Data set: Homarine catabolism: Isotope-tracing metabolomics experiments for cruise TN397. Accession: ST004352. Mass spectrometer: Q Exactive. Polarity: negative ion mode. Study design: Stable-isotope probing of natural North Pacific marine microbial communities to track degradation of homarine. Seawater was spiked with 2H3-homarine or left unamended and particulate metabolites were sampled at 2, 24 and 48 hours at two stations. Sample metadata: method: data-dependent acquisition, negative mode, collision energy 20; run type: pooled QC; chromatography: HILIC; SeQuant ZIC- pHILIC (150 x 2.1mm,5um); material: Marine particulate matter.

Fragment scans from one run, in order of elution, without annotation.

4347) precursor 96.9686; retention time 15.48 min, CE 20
78.9658 [0.17] / 79.9562 [1.00]

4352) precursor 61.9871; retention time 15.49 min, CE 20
61.9872 [1.00] / 61.9952 [0.18]

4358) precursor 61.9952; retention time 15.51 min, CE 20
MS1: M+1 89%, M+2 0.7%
61.9872 [1.00] / 61.9952 [0.18]

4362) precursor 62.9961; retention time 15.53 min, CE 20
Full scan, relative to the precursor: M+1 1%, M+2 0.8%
62.9962 [1.00]

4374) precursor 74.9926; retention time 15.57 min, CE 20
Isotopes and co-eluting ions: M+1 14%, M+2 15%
59.9661 [0.01] / 74.9926 [1.00]

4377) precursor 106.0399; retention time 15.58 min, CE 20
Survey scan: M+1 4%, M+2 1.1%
64.0181 [0.13] / 65.0133 [0.19] / 79.0289 [0.01] / 106.0400 [1.00]

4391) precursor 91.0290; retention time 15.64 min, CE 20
50.0024 [0.50] / 59.9660 [0.04] / 64.0180 [0.06] / 74.9896 [0.40] / 75.9610 [0.04] / 91.0290 [1.00]

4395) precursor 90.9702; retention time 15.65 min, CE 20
50.0024 [0.71] / 59.9661 [0.07] / 64.0054 [0.02] / 64.0180 [0.07] / 65.0132 [0.03] / 66.9274 [0.02] / 74.9896 [0.49] / 90.9702 [1.00]

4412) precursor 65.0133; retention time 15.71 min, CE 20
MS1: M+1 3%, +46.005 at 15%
64.0055 [0.05] / 64.9858 [0.01] / 65.0133 [1.00]

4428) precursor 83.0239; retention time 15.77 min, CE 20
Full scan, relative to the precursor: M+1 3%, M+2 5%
56.0005 [0.01] / 65.0133 [0.02] / 68.0003 [0.02] / 83.0239 [1.00]

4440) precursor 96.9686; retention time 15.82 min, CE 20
76.9689 [0.09] / 78.9579 [0.12] / 78.9657 [0.43] / 79.9562 [1.00]

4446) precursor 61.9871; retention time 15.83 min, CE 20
61.9872 [1.00] / 61.9951 [0.17]

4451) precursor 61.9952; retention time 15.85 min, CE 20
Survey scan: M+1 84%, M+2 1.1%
61.9872 [1.00] / 61.9952 [0.17]

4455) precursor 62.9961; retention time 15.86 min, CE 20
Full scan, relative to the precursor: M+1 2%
60.0497 [0.01] / 62.9962 [1.00]

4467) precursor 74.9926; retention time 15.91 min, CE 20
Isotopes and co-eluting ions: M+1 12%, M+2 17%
52.0085 [0.01] / 59.9660 [0.01] / 65.0295 [0.01] / 67.0123 [0.01] / 74.9926 [1.00]

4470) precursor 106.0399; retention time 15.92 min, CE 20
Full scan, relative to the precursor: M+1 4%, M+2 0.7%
64.0181 [0.15] / 65.0133 [0.16] / 79.0291 [0.01] / 106.0400 [1.00]

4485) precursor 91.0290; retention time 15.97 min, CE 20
50.0024 [0.42] / 59.9661 [0.03] / 64.0054 [0.02] / 64.0181 [0.05] / 74.9896 [0.27] / 91.0290 [1.00]

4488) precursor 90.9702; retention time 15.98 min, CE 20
50.0024 [0.81] / 59.9660 [0.04] / 64.0055 [0.03] / 64.0181 [0.09] / 65.0132 [0.03] / 74.9896 [0.44] / 90.9702 [1.00]

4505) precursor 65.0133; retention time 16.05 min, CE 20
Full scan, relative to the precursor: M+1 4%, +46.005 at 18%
64.0054 [0.05] / 65.0133 [1.00]

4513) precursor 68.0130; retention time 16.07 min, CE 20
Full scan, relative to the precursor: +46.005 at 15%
50.0024 [0.75] / 65.9974 [0.04] / 68.0130 [1.00]

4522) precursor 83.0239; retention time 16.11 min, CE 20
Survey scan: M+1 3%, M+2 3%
65.0134 [0.02] / 65.9974 [0.01] / 68.0004 [0.02] / 83.0239 [1.00]

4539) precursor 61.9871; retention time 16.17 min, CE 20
61.9872 [1.00] / 61.9952 [0.18]

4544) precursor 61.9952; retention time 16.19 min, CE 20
61.9872 [1.00] / 61.9952 [0.18]

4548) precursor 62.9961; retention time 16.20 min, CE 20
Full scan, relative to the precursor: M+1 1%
60.9920 [0.01] / 62.9962 [1.00]

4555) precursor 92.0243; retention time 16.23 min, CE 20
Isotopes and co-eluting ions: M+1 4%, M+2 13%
50.0024 [0.10] / 51.0057 [0.02] / 64.0054 [0.03] / 64.0180 [0.02] / 65.0133 [1.00] / 92.0242 [0.46]

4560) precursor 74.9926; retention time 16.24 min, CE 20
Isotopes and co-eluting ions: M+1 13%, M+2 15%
55.9436 [0.01] / 59.9660 [0.01] / 74.9926 [1.00]

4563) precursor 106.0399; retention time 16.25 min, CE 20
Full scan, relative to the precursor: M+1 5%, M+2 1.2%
59.9953 [0.01] / 64.0181 [0.14] / 65.0133 [0.17] / 79.0290 [0.01] / 106.0400 [1.00]

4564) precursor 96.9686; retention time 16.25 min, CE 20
76.9686 [0.09] / 78.9579 [0.26] / 78.9657 [0.78] / 78.9731 [0.14] / 79.9562 [1.00]

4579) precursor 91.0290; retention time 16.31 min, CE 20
50.0024 [0.46] / 59.9661 [0.03] / 64.0055 [0.02] / 64.0180 [0.06] / 65.0134 [0.02] / 74.9896 [0.28] / 91.0290 [1.00]

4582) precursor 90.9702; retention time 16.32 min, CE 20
50.0024 [0.77] / 57.9625 [0.02] / 59.0127 [0.02] / 59.9661 [0.03] / 64.0054 [0.03] / 64.0181 [0.09] / 65.0133 [0.03] / 74.9896 [0.39] / 75.9610 [0.02] / 85.9845 [0.02] / 90.9702 [1.00]

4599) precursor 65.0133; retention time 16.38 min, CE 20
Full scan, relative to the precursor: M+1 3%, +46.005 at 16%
64.0055 [0.05] / 65.0133 [1.00]

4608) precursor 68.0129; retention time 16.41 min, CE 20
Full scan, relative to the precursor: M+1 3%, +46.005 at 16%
50.0024 [0.73] / 65.9974 [0.04] / 68.0130 [1.00]

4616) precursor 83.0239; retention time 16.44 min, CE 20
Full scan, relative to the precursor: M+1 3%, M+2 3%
50.0166 [0.01] / 51.9972 [0.01] / 54.9317 [0.01] / 55.9065 [0.01] / 65.0134 [0.02] / 65.9973 [0.01] / 68.0004 [0.02] / 71.0463 [0.01] / 83.0239 [1.00]

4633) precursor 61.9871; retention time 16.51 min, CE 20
61.9872 [1.00] / 61.9951 [0.17]

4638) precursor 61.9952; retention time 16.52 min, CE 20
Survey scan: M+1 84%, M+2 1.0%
61.9872 [1.00] / 61.9952 [0.18]

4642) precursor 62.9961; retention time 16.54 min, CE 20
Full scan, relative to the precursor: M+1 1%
62.9961 [1.00]

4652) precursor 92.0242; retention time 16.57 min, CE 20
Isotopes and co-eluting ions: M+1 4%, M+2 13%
50.0024 [0.08] / 51.0057 [0.03] / 65.0133 [1.00] / 92.0243 [0.45]

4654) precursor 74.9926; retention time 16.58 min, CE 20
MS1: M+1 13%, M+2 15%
59.9661 [0.01] / 74.9926 [1.00]

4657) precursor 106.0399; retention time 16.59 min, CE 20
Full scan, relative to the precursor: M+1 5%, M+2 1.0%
64.0181 [0.15] / 65.0133 [0.16] / 79.0289 [0.02] / 106.0399 [1.00]

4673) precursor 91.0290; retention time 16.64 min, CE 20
50.0024 [0.45] / 59.9661 [0.03] / 64.0055 [0.02] / 64.0180 [0.06] / 65.0134 [0.02] / 65.9050 [0.01] / 74.9896 [0.20] / 75.9611 [0.01] / 91.0290 [1.00]

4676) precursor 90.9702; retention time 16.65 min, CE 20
50.0024 [0.85] / 59.9661 [0.04] / 64.0055 [0.03] / 64.0181 [0.07] / 65.0133 [0.05] / 74.9896 [0.43] / 90.9702 [1.00]

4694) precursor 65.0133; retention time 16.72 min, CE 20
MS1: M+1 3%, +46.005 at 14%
64.0055 [0.05] / 64.9857 [0.01] / 65.0133 [1.00]

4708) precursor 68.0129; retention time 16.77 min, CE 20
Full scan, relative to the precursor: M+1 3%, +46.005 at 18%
50.0024 [0.71] / 65.9974 [0.04] / 68.0130 [1.00]

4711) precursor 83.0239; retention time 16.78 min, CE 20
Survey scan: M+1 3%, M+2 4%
56.0002 [0.01] / 57.0603 [0.01] / 62.0928 [0.01] / 64.9969 [0.01] / 65.0133 [0.02] / 65.9973 [0.01] / 68.0004 [0.02] / 83.0239 [1.00]

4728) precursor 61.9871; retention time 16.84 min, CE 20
61.9872 [1.00] / 61.9952 [0.18]

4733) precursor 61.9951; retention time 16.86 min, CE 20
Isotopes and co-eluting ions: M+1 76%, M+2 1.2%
61.9872 [1.00] / 61.9951 [0.18]

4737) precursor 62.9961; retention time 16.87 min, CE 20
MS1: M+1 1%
60.9920 [0.01] / 62.9961 [1.00]

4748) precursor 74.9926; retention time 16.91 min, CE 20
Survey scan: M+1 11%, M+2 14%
59.9661 [0.02] / 69.0769 [0.01] / 72.0014 [0.01] / 74.9926 [1.00]

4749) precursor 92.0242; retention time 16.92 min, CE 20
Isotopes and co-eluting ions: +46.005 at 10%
50.0024 [0.08] / 51.0058 [0.02] / 63.0942 [0.02] / 64.0056 [0.02] / 65.0133 [1.00] / 75.9892 [0.03] / 92.0243 [0.35]

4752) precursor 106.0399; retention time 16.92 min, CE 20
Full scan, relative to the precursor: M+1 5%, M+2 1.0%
59.9953 [0.01] / 64.0181 [0.13] / 65.0133 [0.18] / 79.0290 [0.01] / 106.0400 [1.00]

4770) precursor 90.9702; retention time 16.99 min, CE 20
50.0024 [0.58] / 59.9661 [0.05] / 63.0937 [0.02] / 64.0055 [0.02] / 64.0181 [0.07] / 65.0134 [0.02] / 74.9896 [0.42] / 90.9702 [1.00]

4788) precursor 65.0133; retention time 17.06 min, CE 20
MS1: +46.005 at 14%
64.0055 [0.05] / 65.0133 [1.00]

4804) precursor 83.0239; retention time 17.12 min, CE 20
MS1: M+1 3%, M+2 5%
65.0132 [0.02] / 68.0004 [0.02] / 83.0239 [1.00]

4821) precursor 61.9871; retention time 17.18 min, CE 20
61.9872 [1.00] / 61.9952 [0.19]

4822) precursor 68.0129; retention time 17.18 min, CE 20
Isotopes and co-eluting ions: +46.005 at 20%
50.0024 [0.70] / 65.9974 [0.04] / 68.0130 [1.00]

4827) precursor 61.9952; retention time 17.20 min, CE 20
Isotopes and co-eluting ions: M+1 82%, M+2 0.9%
61.9872 [1.00] / 61.9952 [0.18]

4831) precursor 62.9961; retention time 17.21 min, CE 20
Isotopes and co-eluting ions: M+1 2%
60.9249 [0.01] / 62.9961 [1.00]

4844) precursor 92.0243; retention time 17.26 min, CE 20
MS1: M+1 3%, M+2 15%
50.0023 [0.07] / 65.0133 [1.00] / 92.0242 [0.37]

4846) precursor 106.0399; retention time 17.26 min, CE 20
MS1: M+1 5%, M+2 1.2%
64.0181 [0.13] / 65.0133 [0.18] / 79.0289 [0.01] / 106.0400 [1.00]

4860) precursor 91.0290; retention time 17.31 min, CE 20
50.0024 [0.46] / 59.9661 [0.02] / 64.0055 [0.02] / 64.0180 [0.06] / 74.9896 [0.20] / 91.0290 [1.00]

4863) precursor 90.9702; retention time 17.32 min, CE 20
50.0024 [0.64] / 59.9662 [0.03] / 64.0056 [0.02] / 64.0181 [0.07] / 65.0132 [0.02] / 74.9896 [0.38] / 90.9702 [1.00]

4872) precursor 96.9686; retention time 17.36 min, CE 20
77.8770 [0.10] / 78.9579 [0.59] / 78.9657 [1.00] / 79.9562 [0.50]

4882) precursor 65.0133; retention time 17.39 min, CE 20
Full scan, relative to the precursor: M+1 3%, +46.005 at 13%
64.0055 [0.06] / 65.0133 [1.00]

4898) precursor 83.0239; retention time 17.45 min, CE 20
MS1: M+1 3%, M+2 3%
55.0175 [0.01] / 65.0135 [0.03] / 65.0150 [0.01] / 65.9973 [0.01] / 68.0004 [0.02] / 83.0239 [1.00]

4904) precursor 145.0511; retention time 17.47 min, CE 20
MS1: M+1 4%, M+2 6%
54.0552 [0.09] / 63.9604 [0.07] / 84.0569 [0.07] / 116.0230 [0.08] / 118.0401 [1.00] / 145.0511 [0.22]

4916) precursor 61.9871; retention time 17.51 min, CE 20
61.9872 [1.00] / 61.9951 [0.17]

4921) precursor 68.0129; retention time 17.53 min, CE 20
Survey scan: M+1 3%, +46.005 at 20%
50.0024 [0.77] / 65.9974 [0.04] / 68.0130 [1.00]

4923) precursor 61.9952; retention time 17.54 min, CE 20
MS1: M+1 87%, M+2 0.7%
61.9872 [1.00] / 61.9952 [0.18]

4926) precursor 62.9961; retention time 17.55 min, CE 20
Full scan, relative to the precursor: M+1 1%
62.9961 [1.00]

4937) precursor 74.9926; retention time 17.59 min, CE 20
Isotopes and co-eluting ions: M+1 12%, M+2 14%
57.9075 [0.01] / 59.9660 [0.01] / 74.9926 [1.00]

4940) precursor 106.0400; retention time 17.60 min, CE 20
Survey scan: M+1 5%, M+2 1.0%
64.0181 [0.12] / 65.0133 [0.17] / 79.0291 [0.01] / 106.0400 [1.00]

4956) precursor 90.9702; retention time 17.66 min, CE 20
50.0024 [0.53] / 50.9348 [0.01] / 59.0126 [0.01] / 59.9661 [0.03] / 64.0055 [0.02] / 64.0182 [0.07] / 74.9896 [0.39] / 75.9610 [0.02] / 90.9703 [1.00]

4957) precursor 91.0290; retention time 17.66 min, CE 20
50.0024 [0.41] / 59.9661 [0.04] / 61.0658 [0.01] / 64.0054 [0.02] / 64.0181 [0.05] / 65.0133 [0.02] / 74.9896 [0.31] / 75.9609 [0.02] / 79.9126 [0.01] / 82.0709 [0.01] / 91.0290 [1.00]

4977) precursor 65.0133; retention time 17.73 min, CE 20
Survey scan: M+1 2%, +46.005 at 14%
64.0055 [0.05] / 65.0133 [1.00]

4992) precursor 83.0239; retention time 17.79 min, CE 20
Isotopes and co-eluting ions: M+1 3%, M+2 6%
65.0134 [0.02] / 68.0005 [0.03] / 83.0239 [1.00]

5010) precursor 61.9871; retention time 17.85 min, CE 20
61.9872 [1.00] / 61.9952 [0.19]

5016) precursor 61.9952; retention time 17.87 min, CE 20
61.9872 [1.00] / 61.9952 [0.19]

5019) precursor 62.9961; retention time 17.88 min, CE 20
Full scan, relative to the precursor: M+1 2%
62.9961 [1.00]

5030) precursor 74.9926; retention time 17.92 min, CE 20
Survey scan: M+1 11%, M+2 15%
59.9662 [0.01] / 74.9926 [1.00]

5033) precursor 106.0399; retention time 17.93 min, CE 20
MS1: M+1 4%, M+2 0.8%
64.0181 [0.13] / 65.0133 [0.18] / 79.0290 [0.01] / 106.0400 [1.00]

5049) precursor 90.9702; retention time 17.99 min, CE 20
50.0024 [0.49] / 59.9661 [0.03] / 62.0650 [0.02] / 63.9535 [0.01] / 64.0056 [0.02] / 64.0181 [0.05] / 74.0775 [0.02] / 74.9896 [0.37] / 90.9702 [1.00]

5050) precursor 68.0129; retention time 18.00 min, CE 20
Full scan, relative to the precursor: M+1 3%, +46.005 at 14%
50.0024 [0.68] / 53.8213 [0.02] / 61.9352 [0.02] / 65.9973 [0.03] / 68.0130 [1.00]

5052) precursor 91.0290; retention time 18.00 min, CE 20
50.0024 [0.45] / 55.9123 [0.02] / 55.9397 [0.02] / 59.9661 [0.04] / 64.0181 [0.04] / 68.9993 [0.02] / 74.9896 [0.40] / 91.0290 [1.00]

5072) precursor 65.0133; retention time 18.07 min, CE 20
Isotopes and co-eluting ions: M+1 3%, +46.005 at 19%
64.0055 [0.05] / 65.0133 [1.00]

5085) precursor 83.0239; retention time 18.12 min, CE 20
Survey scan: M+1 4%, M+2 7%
58.0213 [0.01] / 64.9585 [0.01] / 65.0134 [0.03] / 68.0004 [0.02] / 75.0776 [0.01] / 83.0239 [1.00]

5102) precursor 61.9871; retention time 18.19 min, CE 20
61.9872 [1.00] / 61.9952 [0.20]

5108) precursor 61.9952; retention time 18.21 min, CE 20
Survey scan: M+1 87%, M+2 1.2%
61.9872 [1.00] / 61.9952 [0.19]

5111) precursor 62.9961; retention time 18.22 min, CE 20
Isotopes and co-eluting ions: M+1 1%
62.9962 [1.00]

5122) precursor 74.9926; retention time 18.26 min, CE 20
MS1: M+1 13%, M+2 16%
59.9661 [0.01] / 74.9926 [1.00]

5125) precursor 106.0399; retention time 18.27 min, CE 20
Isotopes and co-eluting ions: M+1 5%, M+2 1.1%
64.0181 [0.11] / 65.0133 [0.18] / 79.0290 [0.02] / 106.0400 [1.00]

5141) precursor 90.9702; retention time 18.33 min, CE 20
50.0024 [0.23] / 51.9670 [0.01] / 52.0707 [0.01] / 54.0161 [0.01] / 59.9661 [0.05] / 64.0054 [0.01] / 64.0181 [0.02] / 74.9896 [0.39] / 90.9702 [1.00]
